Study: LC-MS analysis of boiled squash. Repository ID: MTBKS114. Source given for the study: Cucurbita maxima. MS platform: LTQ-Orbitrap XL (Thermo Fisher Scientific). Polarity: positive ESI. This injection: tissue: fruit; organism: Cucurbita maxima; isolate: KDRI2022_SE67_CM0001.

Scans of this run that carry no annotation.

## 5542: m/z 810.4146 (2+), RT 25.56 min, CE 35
large: 736.325; 680.024; 737.031 | medium: 1164.506; 666.126; 788.504; 722.633; 1165.562; 787.787; 680.988; 1221.480; 1065.417; 793.074 | small: 1222.525; 994.328; 728.033; 1066.512; 1166.610; 794.059; 667.096; 308.219; 671.610

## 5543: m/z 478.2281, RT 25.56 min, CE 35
large: 195.147; 442.924; 248.956; 425.155; 230.954; 407.124 | medium: 424.431; 303.087; 381.223 | small: 177.163; 285.241; 320.966; 212.969; 441.802; 263.166; 363.210; 135.125; 389.208; 261.171; 340.682; 245.052; 437.941

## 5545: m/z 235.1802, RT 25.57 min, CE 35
large: 86.059 | small: 87.065

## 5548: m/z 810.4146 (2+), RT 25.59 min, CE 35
large: 736.297; 680.029; 737.046; 1164.474 | medium: 666.098; 787.851; 1165.508; 680.993; 1065.420; 1221.542; 788.605; 722.367; 793.148 | small: 723.000; 1222.633; 1066.475; 728.169; 994.360; 308.250; 1166.618; 995.480; 794.111

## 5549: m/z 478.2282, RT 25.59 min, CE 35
large: 195.070; 442.997; 248.910; 425.055; 407.092; 231.086 | medium: 303.033; 442.070; 381.150; 424.378; 212.868; 177.050 | small: 320.924; 389.192; 285.167; 248.255; 363.093; 263.062; 235.079; 243.233; 379.146; 266.175

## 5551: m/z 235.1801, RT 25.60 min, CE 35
large: 86.037 | small: 87.112

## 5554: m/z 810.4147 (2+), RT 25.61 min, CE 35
large: 736.607; 679.844 | medium: 680.621; 1164.488; 788.280; 722.632; 1165.617; 737.461 | small: 665.874; 1065.469; 1221.537; 793.167; 1222.556; 666.688; 1066.481; 728.096; 994.328; 1166.616; 723.548; 727.398; 995.466; 308.244

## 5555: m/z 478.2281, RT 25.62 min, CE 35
large: 195.180; 442.962; 249.034; 407.249; 231.021; 425.096 | medium: 424.405; 442.320; 381.139 | small: 177.142; 303.091; 212.963; 320.983; 285.214; 253.141; 438.053; 363.158; 388.732; 182.982; 415.190; 245.224; 262.988

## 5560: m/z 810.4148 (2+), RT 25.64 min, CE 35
large: 736.536; 680.040 | medium: 1164.499; 788.132; 737.457; 1165.460; 1221.502; 665.827 | small: 723.063; 666.579; 681.010; 793.701; 1065.466; 722.460; 1222.552; 994.435; 1066.548; 1166.528; 727.706; 789.009; 792.854; 995.386

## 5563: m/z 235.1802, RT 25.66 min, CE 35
large: 86.065 | small: 87.033

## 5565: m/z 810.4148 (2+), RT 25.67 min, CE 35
large: 736.349; 737.058; 680.474; 679.819 | medium: 1164.514; 722.740; 787.878; 666.063; 1165.484; 1221.524; 788.525; 1065.446 | small: 1222.575; 792.836; 1066.464; 794.069; 727.694; 994.352; 667.099; 1166.496; 681.517; 737.963

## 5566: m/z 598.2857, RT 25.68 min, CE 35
large: 315.117; 545.072; 527.080; 563.078; 269.297; 287.263 | medium: 333.250; 297.098; 423.118; 499.246; 544.414; 517.106 | small: 231.006; 441.218; 562.209; 481.194; 580.882; 501.151; 509.078; 251.258; 241.213; 459.474
